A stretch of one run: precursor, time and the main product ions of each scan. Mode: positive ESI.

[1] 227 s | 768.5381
376.2593 999
393.2862 555
57.0709 178
209.1280 62
302.1859 61
292.2030 33
275.1741 26
126.0559 23

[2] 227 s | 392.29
149.0235 999
150.0268 458
71.0863 180
167.0342 163
57.0708 126
168.0376 75
72.0897 47
280.1627 41
113.1329 35
121.0291 32

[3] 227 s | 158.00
125.0028 999
97.0082 488
106.9925 293
78.9978 155
139.0184 51
148.0187 34
158.0026 27

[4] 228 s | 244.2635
244.2638 999
62.0609 148
57.0708 132
71.0864 90
85.1019 50

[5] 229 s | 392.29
149.0236 999
150.0269 538
71.0864 185
167.0340 182
57.0708 130
168.0374 59
280.1637 55
72.0897 54
121.0286 21

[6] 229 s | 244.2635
244.2639 999
62.0609 139
57.0708 129
71.0863 63
85.1016 33
233.9001 7
82.0488 5

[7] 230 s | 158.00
125.0029 999
97.0083 490
106.9925 282
78.9978 154
139.0184 50
158.0030 22
148.0188 21

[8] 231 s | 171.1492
171.1494 999
72.0452 556
89.0717 556
83.0863 135
55.0552 101
148.0188 75
69.0708 60
97.0079 52
130.0080 40
135.1169 24
88.9533 23
144.9668 23
153.1272 23
78.9976 14
97.0653 14
126.9559 13
93.0704 13
92.0499 12

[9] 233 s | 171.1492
171.1494 999
89.0717 567
72.0452 558
83.0863 151
55.0552 109
148.0187 74
97.0082 56
69.0707 50
144.9662 29
126.9557 29
120.0236 26
130.0079 25
153.1277 14
88.9531 14
53.9399 13
66.9399 12

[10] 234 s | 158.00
125.0029 999
97.0082 512
106.9925 267
78.9978 152
139.0185 41
148.0187 33
158.0031 26
111.0239 21
102.0917 21

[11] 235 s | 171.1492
171.1494 999
89.0716 621
72.0452 563
83.0863 136
55.0551 105
148.0186 72
97.0082 55
126.9556 34
130.0082 28
69.0708 27
120.0240 26
144.9660 14
88.9530 13

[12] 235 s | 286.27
268.2638 999
86.0608 306
57.0709 124
100.0763 100
71.0864 75
58.0661 68
104.0710 40

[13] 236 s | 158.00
125.0028 999
97.0082 485
106.9925 280
78.9978 141
139.0184 48
148.0184 31
158.0030 30
102.0918 24

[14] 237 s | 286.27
268.2637 999
86.0608 311
57.0708 119
100.0764 89
58.0659 66
71.0863 61
85.1018 43
104.0713 38

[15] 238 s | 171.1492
171.1494 999
89.0716 611
72.0452 561
83.0863 134
55.0552 114
148.0184 73
97.0081 65
69.0707 33
126.9556 30
88.9531 25
130.0084 22
144.9660 15
120.0240 13
94.0614 13

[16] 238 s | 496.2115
479.1842 999
144.0114 376
358.1468 201
212.0014 119
126.0013 59
475.3661 57
69.0707 55
184.2015 50
166.8792 47
107.0860 47

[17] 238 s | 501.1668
501.1672 999
337.0107 627
319.0011 142
279.1046 24
495.4113 22

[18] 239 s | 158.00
125.0029 999
97.0082 477
106.9925 275
78.9978 141
139.0183 52
148.0188 31
158.0030 24
102.0920 21

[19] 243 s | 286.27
268.2637 999
100.0763 167
86.0608 142
57.0708 52
58.0660 43
71.0863 31
70.0658 29

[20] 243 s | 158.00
125.0028 999
97.0082 506
106.9925 296
78.9978 150
139.0183 52
148.0189 29
158.0034 24
102.0921 22

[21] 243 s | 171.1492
171.1494 999
89.0716 630
72.0452 543
83.0863 140
55.0552 117
148.0182 61
97.0081 44
130.0082 34
94.0611 27
93.0580 24
88.9531 24
69.0706 24
144.9658 14

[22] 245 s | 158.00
125.0029 999
97.0082 494
106.9925 278
78.9978 150
139.0184 55
158.0030 33
148.0188 27
102.0918 21

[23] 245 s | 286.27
268.2638 999
100.0765 147
86.0608 125
57.0707 55
58.0661 24
71.0863 20

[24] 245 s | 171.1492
171.1494 999
89.0716 589
72.0452 536
83.0863 149
55.0551 100
148.0186 71
97.0081 58
144.9662 36
69.0706 30
130.0083 25
88.9534 24
94.0610 22
126.9556 21
93.0582 19
92.0499 13

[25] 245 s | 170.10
170.0966 999
128.9511 250
146.9616 219
93.0579 208
92.0501 146
55.9353 49
88.9691 37
146.9797 28
114.9716 17
113.9637 7
87.9450 7
153.0697 7
65.0395 6
90.9481 6

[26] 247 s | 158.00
125.0029 999
97.0082 491
106.9925 291
78.9978 146
139.0184 46
148.0189 29
102.0920 26
158.0030 23

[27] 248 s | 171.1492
171.1494 999
89.0716 618
72.0452 582
83.0863 151
55.0552 121
148.0184 63
97.0081 48
125.0966 42
144.9661 36
69.0705 31
130.0081 30
126.9557 29
97.1016 29
120.0242 25
88.9530 24
107.0861 24
79.0550 13

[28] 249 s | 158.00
125.0029 999
97.0082 498
106.9925 261
78.9978 154
139.0185 49
148.0187 33
102.0920 30
158.0030 27

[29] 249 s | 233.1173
233.1176 999
215.1069 359
173.0600 351
145.0651 284
151.0392 243
177.0549 215
197.0965 136
117.0701 108
131.0495 100
161.0600 95
159.0443 90
133.0651 83
160.0520 80
103.0548 63
187.1125 57
55.0552 53
191.0702 40
179.0850 40

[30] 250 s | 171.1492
171.1494 999
89.0716 600
72.0452 519
83.0863 153
55.0551 97
148.0188 63
97.0084 59
69.0706 32
144.9661 28
126.9557 28
120.0239 27
130.0079 25
88.9530 12

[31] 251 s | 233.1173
233.1175 999
215.1068 374
173.0599 358
145.0650 263
151.0392 250
177.0549 208
197.0965 138
161.0599 103
159.0443 101
117.0703 86
131.0493 86
160.0520 79
133.0650 73
103.0548 68
55.0552 67
187.1119 43
107.0495 41
66.0925 39

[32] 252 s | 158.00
125.0028 999
97.0082 502
106.9925 263
78.9978 143
139.0184 47
102.0919 32
148.0188 31
158.0028 29

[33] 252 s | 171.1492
171.1494 999
89.0716 628
72.0452 557
83.0863 137
55.0551 95
148.0186 57
97.0081 52
69.0707 33
130.0084 28
88.9531 14
120.0241 14

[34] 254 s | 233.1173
233.1174 999
173.0600 335
215.1068 330
145.0650 257
151.0391 243
177.0548 219
197.0963 136
161.0598 93
159.0443 85
131.0493 77
117.0704 71
103.0547 66
133.0648 63
160.0519 56
55.0552 55
115.0546 45
187.1121 41
107.0491 35

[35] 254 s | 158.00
125.0028 999
97.0082 512
106.9924 286
78.9978 157
139.0184 54
148.0187 31
158.0032 25
102.0919 22
111.0237 21

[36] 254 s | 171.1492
171.1494 999
72.0452 567
89.0716 528
83.0862 140
55.0552 118
148.0184 51
97.0082 49
120.0240 22
130.0083 21
94.0614 13
144.9661 13

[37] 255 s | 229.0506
229.0507 999
99.0085 191
109.1019 44
57.0708 37
67.0551 30
173.1170 29
117.0185 26
182.9545 24
80.0317 24

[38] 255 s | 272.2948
272.2949 999
62.0610 123
57.0708 114
71.0864 79
85.1018 41
67.0995 13
74.0864 9
67.0966 8

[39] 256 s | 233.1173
233.1174 999
173.0599 362
215.1070 348
177.0548 274
145.0650 269
151.0391 195
197.0964 147
161.0600 104
131.0494 97
55.0551 81
117.0702 78
103.0547 77
159.0440 74
133.0647 71
160.0521 63
191.0697 59
69.0705 53
187.1121 50

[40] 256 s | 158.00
125.0029 999
97.0082 484
106.9925 281
78.9978 155
139.0184 50
148.0187 29
102.0921 25
111.0238 21
158.0033 20

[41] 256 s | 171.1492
171.1494 999
89.0716 637
72.0452 603
83.0863 149
55.0551 110
148.0184 61
97.0083 61
69.0706 24
130.0077 24
88.9531 23
144.9660 14

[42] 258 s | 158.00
125.0029 999
97.0082 490
106.9925 262
78.9978 151
139.0184 46
148.0187 40
102.0918 27
158.0029 24

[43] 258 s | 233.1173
233.1174 999
215.1070 373
173.0601 316
177.0549 254
145.0650 238
151.0392 156
161.0599 135
197.0964 130
159.0442 103
117.0702 97
131.0493 89
191.0703 89
160.0521 75
55.0551 73
133.0651 68
187.1121 67
149.0602 36
103.0549 35

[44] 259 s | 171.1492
171.1494 999
89.0717 650
72.0452 538
83.0863 143
55.0551 115
148.0185 72
97.0083 60
69.0707 32
130.0084 25
94.0614 13

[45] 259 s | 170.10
170.0966 999
128.9510 233
146.9615 207
93.0579 199
92.0502 114
146.9802 40
55.9352 38
88.9689 31
114.9719 27
128.9714 17
70.9585 8
160.9770 8
113.9638 8
65.0396 7
87.9449 7
148.9776 7
105.9552 6
153.0699 6

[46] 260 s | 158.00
125.0029 999
97.0082 463
106.9925 262
78.9978 143
139.0182 54
148.0186 35
102.0919 28
158.0034 22

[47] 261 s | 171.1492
171.1494 999
72.0452 588
89.0717 588
83.0863 158
55.0552 95
148.0186 51
97.0082 50
126.9557 26
130.0083 22
69.0708 14
125.0962 13
93.0532 13
88.9531 12
93.0584 12
144.9662 12

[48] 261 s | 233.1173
233.1176 999
215.1069 407
173.0599 364
145.0651 249
151.0392 237
177.0546 202
197.0967 133
161.0600 108
131.0495 105
117.0702 98
160.0520 87
159.0444 83
191.0708 67
55.0551 62
95.0860 33
133.0646 32
103.0547 31
179.0847 29

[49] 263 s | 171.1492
171.1494 999
89.0717 548
72.0452 523
83.0863 130
55.0551 94
148.0185 62
97.0082 43
130.0083 29
69.0708 22
94.0613 21
144.9662 21
120.0238 21
126.9558 12

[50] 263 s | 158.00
125.0028 999
97.0082 489
106.9925 260
78.9978 144
139.0185 47
148.0187 34
102.0920 26
158.0031 24

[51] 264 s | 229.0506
229.0507 999
67.0550 31
173.1175 30
55.0548 29
81.0705 27
50.0579 21
83.0862 20

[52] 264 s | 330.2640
165.1276 999
277.2166 972
147.1170 884
183.1382 875
81.0706 724
295.2274 578
95.0862 355
99.0810 347
151.1119 321
105.0704 288
123.1172 279
67.0551 263
121.1015 252
71.0863 251
313.2390 245
69.0707 233
91.0548 213
259.2055 190

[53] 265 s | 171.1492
171.1494 999
89.0717 594
72.0452 560
83.0863 136
55.0552 99
97.0085 42
148.0192 40
129.0701 25
93.0579 23
88.9532 20
94.0612 13
130.0085 13
69.0706 13
87.0449 13

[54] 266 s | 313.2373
165.1276 999
147.1169 931
277.2164 692
81.0706 654
151.1121 349
183.1380 333
99.0811 323
95.0861 313
67.0551 309
105.0706 259
121.1014 231
71.0863 211
93.0705 210
123.1170 206
163.1115 203
119.0860 186
259.2051 179
69.0707 164

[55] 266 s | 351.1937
351.1918 999
239.0954 145
257.1068 48
229.1090 31
197.9218 27

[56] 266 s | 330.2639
165.1277 999
147.1169 909
277.2161 782
183.1384 761
81.0706 568
295.2272 557
151.1123 327
95.0862 326
99.0810 307
105.0704 304
123.1172 294
66.0914 288
71.0864 286
121.1016 284
259.2062 223
313.2379 207
67.0552 194
91.0548 191

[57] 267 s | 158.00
125.0028 999
97.0082 485
106.9925 300
78.9978 152
139.0181 53
102.0919 32
158.0031 32
148.0188 29

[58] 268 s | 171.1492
171.1494 999
89.0716 585
72.0452 529
83.0863 133
55.0552 92
87.0448 76
148.0185 59
97.0080 42
69.0707 28
144.9661 27
57.0706 25
115.0392 24
94.0612 21
126.9566 19
120.0238 13
88.9532 12

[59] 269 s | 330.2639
165.1276 999
147.1171 736
277.2165 715
183.1380 687
295.2267 549
81.0706 419
95.0863 349
99.0811 332
151.1119 330
71.0863 283
313.2380 283
105.0705 221
67.0551 207
123.1173 205
91.0549 200
121.1016 177
259.2057 176
79.0551 166

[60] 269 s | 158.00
125.0029 999
97.0082 504
106.9925 281
78.9978 153
139.0182 51
148.0190 34
102.0918 34
158.0030 27
111.0238 22

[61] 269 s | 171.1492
171.1494 999
89.0716 580
72.0452 561
83.0863 131
55.0552 78
148.0187 49
97.0082 42
69.0706 37
87.0446 29
126.9553 23
130.0082 12
57.0707 12
93.0581 12

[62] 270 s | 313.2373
165.1276 999
147.1170 876
277.2165 873
81.0707 751
99.0810 469
67.0551 386
95.0862 377
123.1171 365
151.1120 360
183.1384 326
121.1016 315
259.2056 307
71.0863 295
79.0550 273
69.0707 256
105.0705 256
119.0862 251
163.1119 237

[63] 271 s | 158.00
125.0028 999
97.0082 486
106.9925 271
78.9978 158
139.0184 45
102.0919 43
148.0186 30
158.0034 24

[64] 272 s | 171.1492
171.1493 999
89.0716 632
72.0452 597
83.0863 140
55.0552 102
148.0182 51
97.0080 38
93.0581 27
126.9557 25
69.0706 25
87.0447 14
94.0612 14
88.9532 14

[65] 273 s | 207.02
115.9645 999
133.9749 472
143.0165 429
55.0188 368
184.0016 282
116.9724 270
165.9912 118
115.0217 61
156.9915 51
175.0426 30
102.9567 23

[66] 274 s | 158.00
125.0029 999
97.0082 494
106.9925 291
78.9978 170
139.0183 52
102.0918 42
148.0186 31
74.9382 26
121.0079 24

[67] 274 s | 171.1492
171.1494 999
89.0716 623
72.0452 559
83.0862 160
55.0551 99
148.0186 49
97.0080 38
69.0705 29
92.0500 19
126.9557 13

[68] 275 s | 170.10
170.0966 999
128.9511 220
93.0579 216
146.9615 186
92.0501 145
55.9353 50
88.9692 29
146.9804 28
114.9717 24
128.9715 16
153.0698 9
123.9660 8
65.0393 8
113.9638 8
130.9666 7
105.9556 6
81.9273 5

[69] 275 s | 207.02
115.9645 999
133.9749 517
143.0163 372
116.9722 305
184.0016 294
55.0188 284
165.9911 108
115.0215 73
156.9908 63
129.9800 51
119.0166 29
175.0421 24
84.9464 22
57.9358 21

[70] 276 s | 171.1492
171.1494 999
89.0716 579
72.0452 572
83.0863 131
55.0551 102
148.0186 40
97.0084 39
69.0707 28
94.0613 13
130.0080 13

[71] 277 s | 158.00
125.0029 999
97.0083 484
106.9925 255
78.9978 143
139.0183 55
148.0188 36
102.0920 33
115.9647 24
158.0032 21

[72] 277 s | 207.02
115.9645 999
133.9749 511
143.0164 390
184.0019 320
55.0188 290
116.9723 258
165.9911 83
156.9906 67
175.0423 60
115.0218 57
129.9799 30
84.9461 28
189.1646 27
119.0166 24
74.9383 21

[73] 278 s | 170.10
170.0966 999
128.9510 222
146.9616 196
93.0579 189
92.0501 122
55.9353 39
146.9802 29
88.9692 26
114.9721 16
153.0695 16
65.0393 15
70.9586 9
128.9711 8
105.9558 6
113.9639 6
111.9844 6

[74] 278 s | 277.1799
277.1802 999
235.1696 500
57.0708 235
179.1069 121
67.0059 16
123.0445 10

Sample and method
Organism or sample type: Penicillium commune
Instrument: Q Exactive Plus
Preparation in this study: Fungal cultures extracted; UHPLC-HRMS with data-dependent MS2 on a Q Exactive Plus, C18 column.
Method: UHPLC-HRMS ddMS2 C18 Q Exactive Plus
Study: environmental fungi dataset 01
